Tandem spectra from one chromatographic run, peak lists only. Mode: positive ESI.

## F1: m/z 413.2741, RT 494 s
```
95.0875   10.2;
109.1050   11.2;
189.0172   17.2;
349.1448   11.5;
368.8850   10.9;
369.9213   9.6;
390.2498   10.2;
411.2145   14.4;
411.3611   15.3;
413.2711   100.0
```

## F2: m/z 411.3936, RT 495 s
```
109.1042   100.0;
127.1120   33.9;
128.1184   5.9;
157.1187   8.6;
184.8950   6.6;
216.9070   5.7;
295.9078   7.5;
324.9986   6.1;
341.2054   5.9;
394.3805   8.0
```

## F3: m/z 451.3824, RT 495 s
```
99.1207   11.5;
165.0466   8.9;
166.1266   9.2;
174.9887   9.2;
184.8931   8.5;
198.0951   10.5;
371.1802   8.2;
435.2440   8.5;
449.3587   8.9;
451.3806   100.0
```

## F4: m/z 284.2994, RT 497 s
```
83.0862   2.9;
84.0825   10.1;
90.9819   3.1;
95.0893   4.0;
97.1036   3.7;
133.1379   4.2;
201.0507   3.0;
226.2577   3.0;
279.9123   2.5;
284.3003   100.0
```

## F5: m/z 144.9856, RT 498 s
```
82.9403   3.5;
89.0174   5.1;
104.0431   4.0;
121.9676   100.0;
123.9603   4.4;
131.9641   10.3;
144.9849   20.2
```

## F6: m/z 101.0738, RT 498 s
```
100.0791   6.1;
100.1141   16.9;
101.0718   100.0;
101.1092   5.9
```

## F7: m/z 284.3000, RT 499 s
```
80.9487   5.1;
83.0834   5.7;
90.9786   5.4;
95.0854   6.9;
97.1052   9.6;
148.9363   6.6;
149.1196   6.0;
216.1406   6.0;
243.0610   5.1;
284.2986   100.0
```

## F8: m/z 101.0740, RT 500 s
```
83.0831   10.4;
98.0097   8.7;
101.0722   100.0
```

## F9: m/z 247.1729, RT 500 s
```
83.0585   4.2;
107.9707   6.1;
124.0903   100.0;
125.0936   8.3;
135.0817   4.0;
148.0920   7.7;
149.0865   4.2;
165.1173   5.7;
189.1173   16.0
```

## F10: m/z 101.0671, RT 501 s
```
83.0871   100.0;
98.0082   23.7
```

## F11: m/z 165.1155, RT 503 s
```
80.9492   5.6;
84.0467   6.8;
122.0718   6.1;
123.0563   5.8;
124.0879   100.0;
125.0793   9.3;
127.0524   6.1;
128.0171   7.0;
146.0971   5.4;
148.0924   47.2
```

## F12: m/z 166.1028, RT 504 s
```
81.0470   1.7;
107.0618   2.7;
123.0825   2.0;
124.0889   43.5;
124.1149   1.8;
125.0493   2.6;
125.0836   2.5;
148.0897   3.2;
151.0121   3.2;
166.1004   100.0
```

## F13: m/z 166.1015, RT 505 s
```
80.9500   3.3;
84.0493   5.5;
114.9702   1.6;
121.0888   2.5;
124.0907   48.1;
125.0741   3.6;
125.0937   4.3;
138.1304   1.8;
148.0883   2.7;
166.1020   100.0
```

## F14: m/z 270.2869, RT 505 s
```
101.0674   3.6;
125.0752   3.4;
200.9527   7.0;
230.1425   28.1;
270.2852   100.0
```

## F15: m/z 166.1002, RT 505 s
```
81.0444   2.8;
108.0811   1.7;
111.1030   1.7;
120.0860   2.2;
124.0902   61.6;
125.0783   6.5;
148.0875   4.4;
149.0898   2.8;
151.0189   1.8;
166.1020   100.0
```

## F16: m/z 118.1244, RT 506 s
```
90.0967   16.5;
118.1248   100.0
```

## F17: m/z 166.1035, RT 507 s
```
80.8770   3.0;
81.0475   3.8;
83.0652   2.1;
120.0855   2.4;
124.0455   3.1;
124.0895   50.1;
125.0818   13.9;
133.9861   2.7;
148.0900   7.5;
166.1014   100.0
```

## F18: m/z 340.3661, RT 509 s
```
88.0756   1.7;
125.1361   1.5;
156.1423   1.3;
183.2182   1.2;
246.2677   1.7;
308.9910   1.7;
321.3203   2.0;
338.1143   11.1;
338.3470   4.1;
340.3651   100.0
```

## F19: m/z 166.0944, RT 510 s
```
82.0680   5.9;
84.9600   7.9;
109.0777   5.6;
124.0878   100.0;
125.0817   7.6;
148.0886   37.5;
149.0736   7.8;
149.1113   6.4;
150.0673   8.9;
151.0167   5.4
```

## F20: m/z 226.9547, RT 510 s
```
90.9783   100.0;
158.9644   18.8;
179.9851   9.1;
186.9814   5.2;
212.0889   6.6
```

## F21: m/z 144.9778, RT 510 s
```
85.0424   5.4;
103.9563   4.9;
104.0461   5.5;
121.9673   100.0;
122.9694   3.2;
123.9685   4.4;
131.9663   14.8
```

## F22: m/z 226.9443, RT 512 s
```
90.9768   100.0;
134.1020   9.0;
147.0748   6.4;
158.9650   49.6;
160.9142   7.7;
184.1102   6.1;
208.2067   7.2;
212.0947   7.4
```

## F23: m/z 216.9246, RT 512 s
```
80.9482   65.7;
133.0628   57.2;
147.0799   77.1;
176.1080   65.7;
199.0867   71.4;
200.0838   100.0
```

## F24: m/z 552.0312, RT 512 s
```
133.0823   100.0;
191.1454   95.0;
198.9733   75.0;
229.0431   75.0;
229.1525   92.5;
231.9442   75.0;
240.1060   72.5;
275.2632   80.0;
384.0790   75.0;
482.0401   97.4
```

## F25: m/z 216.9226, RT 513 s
```
90.9770   100.0;
109.0655   37.5;
115.0546   45.3;
124.0871   50.0;
160.0934   59.4;
172.1630   32.8;
190.1114   37.5;
200.1147   42.2;
215.1234   35.9
```

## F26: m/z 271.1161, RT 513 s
```
109.0743   19.5;
132.0461   32.5;
148.0863   74.0;
149.0707   23.6;
172.0853   22.0;
214.0932   21.1;
229.0061   19.5;
230.1428   100.0;
231.1386   19.5;
271.1148   35.8
```

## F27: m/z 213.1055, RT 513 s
```
145.0693   52.9;
152.0041   70.6;
173.1111   67.7;
175.1183   76.5;
198.0911   100.0
```

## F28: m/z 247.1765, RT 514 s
```
80.9479   4.1;
83.0592   2.9;
124.0871   100.0;
125.0802   4.1;
148.0872   14.5;
152.0734   3.2;
165.0948   2.7;
189.1135   3.0;
206.1395   6.1;
219.1220   2.8
```

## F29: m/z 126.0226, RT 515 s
```
85.0382   100.0
```

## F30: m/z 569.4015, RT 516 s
```
81.0333   54.0;
99.0815   54.0;
117.0895   57.9;
175.1360   63.1;
186.1249   100.0;
226.9525   67.1;
282.2876   75.0;
302.2115   69.7;
567.3635   60.5;
567.8649   57.9
```

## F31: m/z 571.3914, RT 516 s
```
81.0306   61.8;
117.0927   58.4;
135.1124   37.1;
186.1255   100.0;
300.2874   46.1;
317.8779   37.1;
325.2222   52.8;
351.2292   38.2;
487.3333   47.2;
564.4660   38.2
```

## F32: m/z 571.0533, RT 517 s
```
81.0311   6.0;
117.0925   16.7;
118.0998   6.9;
133.0845   4.2;
175.1334   6.8;
184.8899   4.9;
186.1248   5.6;
215.1426   8.5;
233.1808   6.1;
571.0549   100.0
```

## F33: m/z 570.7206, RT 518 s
```
81.0304   4.2;
99.0805   3.7;
117.0898   14.1;
186.1244   5.6;
215.1481   7.2;
244.1588   4.0;
267.1583   3.3;
313.2077   3.3;
331.2284   3.8;
570.7191   100.0
```

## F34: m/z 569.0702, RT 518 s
```
117.0936   68.9;
184.8890   75.7;
215.1490   100.0;
233.1740   56.7;
284.2966   67.6;
303.7279   63.5;
369.0025   54.1;
389.2315   51.4;
429.2875   74.3;
566.5803   59.5
```

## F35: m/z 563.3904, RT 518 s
```
81.0305   16.1;
123.0468   10.7;
150.0741   12.0;
226.9575   12.6;
231.0577   11.4;
244.1711   19.9;
291.2232   10.7;
560.5126   14.2;
561.3294   100.0;
561.3851   22.1
```

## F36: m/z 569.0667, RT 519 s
```
117.0910   100.0;
175.1285   48.9;
184.8878   52.2;
186.1202   100.0;
215.1513   45.7;
233.0307   50.0;
244.1681   91.3;
300.2931   44.6;
311.3064   45.7;
331.2082   59.8
```

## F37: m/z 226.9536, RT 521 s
```
90.9767   100.0;
107.0892   5.8;
145.0803   5.8;
158.9639   33.3;
161.0237   10.6;
169.0985   5.8;
171.1093   11.5;
181.9712   9.4;
184.9808   14.1;
202.8917   5.3
```

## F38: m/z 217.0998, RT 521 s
```
80.9494   100.0;
82.9410   22.7;
90.9777   50.5;
91.9762   24.7;
162.0982   20.6;
175.0763   20.6;
188.1203   24.7
```

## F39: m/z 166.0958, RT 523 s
```
80.9465   3.1;
84.0449   3.2;
85.0383   3.0;
109.0822   2.1;
120.0812   4.7;
124.0324   3.2;
124.0870   74.5;
125.0778   6.5;
148.0878   2.3;
166.0980   100.0
```

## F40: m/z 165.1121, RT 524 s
```
83.0621   9.1;
84.0474   6.5;
124.0869   100.0;
124.1131   6.3;
125.0697   11.7;
125.0841   13.0;
131.0694   5.6;
147.0943   5.6;
148.0898   19.3;
165.1110   40.3
```

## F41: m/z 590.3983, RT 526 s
```
184.8872   12.1;
199.1362   13.5;
285.2030   11.9;
310.3126   16.2;
320.8650   18.6;
587.5547   100.0;
588.3814   13.5;
588.4199   11.3;
588.5548   39.9;
590.3943   66.0
```

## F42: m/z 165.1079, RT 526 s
```
81.0400   10.5;
84.0423   12.3;
100.0620   6.8;
122.0731   8.8;
124.0873   100.0;
124.1149   8.3;
125.0766   13.8;
125.1106   8.3;
148.0855   18.9;
150.0653   8.3
```

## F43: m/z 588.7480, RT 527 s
```
81.0295   45.0;
117.0918   100.0;
184.8897   70.7;
186.1250   66.4;
292.2193   27.1;
321.6937   26.4;
331.2131   30.0;
487.3250   29.3;
545.3719   27.1;
561.1245   29.3
```

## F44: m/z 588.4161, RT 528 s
```
99.0798   32.9;
117.0913   100.0;
175.1343   42.9;
186.1245   54.4;
215.1457   38.9;
233.1725   59.0;
291.2169   50.3;
443.0468   36.2;
496.3302   42.3;
545.8983   32.9
```

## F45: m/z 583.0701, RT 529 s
```
81.0288   88.0;
87.0411   54.3;
101.1011   59.8;
117.0934   100.0;
184.8915   83.7;
195.9669   54.3;
215.1431   100.0;
263.9548   60.8;
331.2325   56.5;
581.4854   54.3
```

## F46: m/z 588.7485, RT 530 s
```
81.0284   37.3;
99.0791   34.1;
117.0894   87.7;
175.1362   55.2;
186.1248   100.0;
233.1735   44.8;
244.1670   72.6;
247.8307   45.3;
331.2282   27.8;
332.2265   29.0
```

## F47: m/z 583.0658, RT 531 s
```
81.0306   55.9;
117.0927   40.6;
175.1334   95.5;
177.1176   36.0;
215.1486   66.7;
244.1685   100.0;
258.8834   36.0;
265.2621   42.3;
273.1910   63.1;
303.2209   37.8
```

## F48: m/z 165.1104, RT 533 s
```
81.0430   4.8;
85.0412   4.5;
107.0634   7.3;
122.0754   6.1;
123.0640   5.0;
123.0977   5.0;
124.0871   100.0;
125.0736   14.4;
139.0838   4.8;
148.0865   18.0
```

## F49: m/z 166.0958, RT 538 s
```
85.0342   3.2;
107.0585   6.5;
108.0474   2.6;
108.0648   2.7;
124.0869   100.0;
125.0723   9.0;
125.0936   3.3;
148.0882   5.1;
149.0781   3.2;
166.0981   91.7
```

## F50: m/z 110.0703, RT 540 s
```
82.0653   6.9;
88.0010   9.0;
97.0093   15.0;
106.0148   9.5;
110.0714   100.0
```

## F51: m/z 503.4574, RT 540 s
```
184.8879   32.4;
228.0971   18.4;
233.0223   15.6;
284.8073   19.0;
388.8637   19.6;
395.1971   15.1;
501.2756   21.8;
501.3432   35.2;
501.3767   44.7;
503.4545   100.0
```

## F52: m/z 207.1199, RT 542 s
```
80.9494   13.2;
124.0871   21.8;
125.0713   10.3;
148.0790   15.5;
165.1131   31.3;
166.0957   7.6;
168.0042   11.1;
168.0681   7.9;
188.0804   10.3;
207.1209   100.0
```

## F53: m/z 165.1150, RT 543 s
```
81.0428   5.2;
83.0623   4.4;
107.0598   6.0;
119.9754   3.5;
123.0903   4.3;
124.0617   8.3;
124.0871   100.0;
125.0801   8.3;
148.0905   9.4;
150.0636   3.8
```

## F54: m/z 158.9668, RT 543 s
```
90.9760   100.0;
101.0018   7.9;
113.0308   6.0;
119.0626   8.9;
158.9651   7.3
```

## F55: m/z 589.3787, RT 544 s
```
82.9463   3.1;
117.0903   2.8;
226.9517   2.3;
252.8770   2.2;
346.7885   2.3;
587.3975   2.3;
587.5487   100.0;
589.3841   10.1
```

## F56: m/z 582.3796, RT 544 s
```
80.9483   100.0;
87.0450   92.5;
89.0598   73.1;
184.8902   97.0;
195.9710   64.2;
281.2585   70.2;
579.3835   58.2;
579.4707   61.2;
580.3842   89.6;
582.3740   95.5
```

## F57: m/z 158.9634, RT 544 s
```
90.9776   100.0;
140.1406   4.1
```

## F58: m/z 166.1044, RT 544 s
```
83.0605   5.4;
97.0645   2.2;
108.0651   2.0;
123.0913   3.5;
124.0867   100.0;
125.0822   10.1;
148.0854   9.4;
148.1381   2.3;
149.0736   2.0;
150.0642   2.9
```

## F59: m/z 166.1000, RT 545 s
```
84.0399   5.0;
107.0633   2.5;
122.0754   2.6;
123.0902   3.1;
124.0872   86.9;
125.0786   13.9;
148.0862   8.1;
149.0930   3.1;
150.0719   2.5;
166.0979   100.0
```

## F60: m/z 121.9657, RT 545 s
```
76.9294   16.8;
98.0080   13.4;
121.9648   100.0
```

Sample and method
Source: Homo sapiens
Acquired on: impact
Study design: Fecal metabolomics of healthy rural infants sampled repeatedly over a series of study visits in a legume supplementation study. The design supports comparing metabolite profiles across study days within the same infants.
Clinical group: healthy
Extract: ethanol-water (9:1)
Method: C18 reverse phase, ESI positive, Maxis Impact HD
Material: feces
Time: day 2
Study: Malawi Legume Study
MassIVE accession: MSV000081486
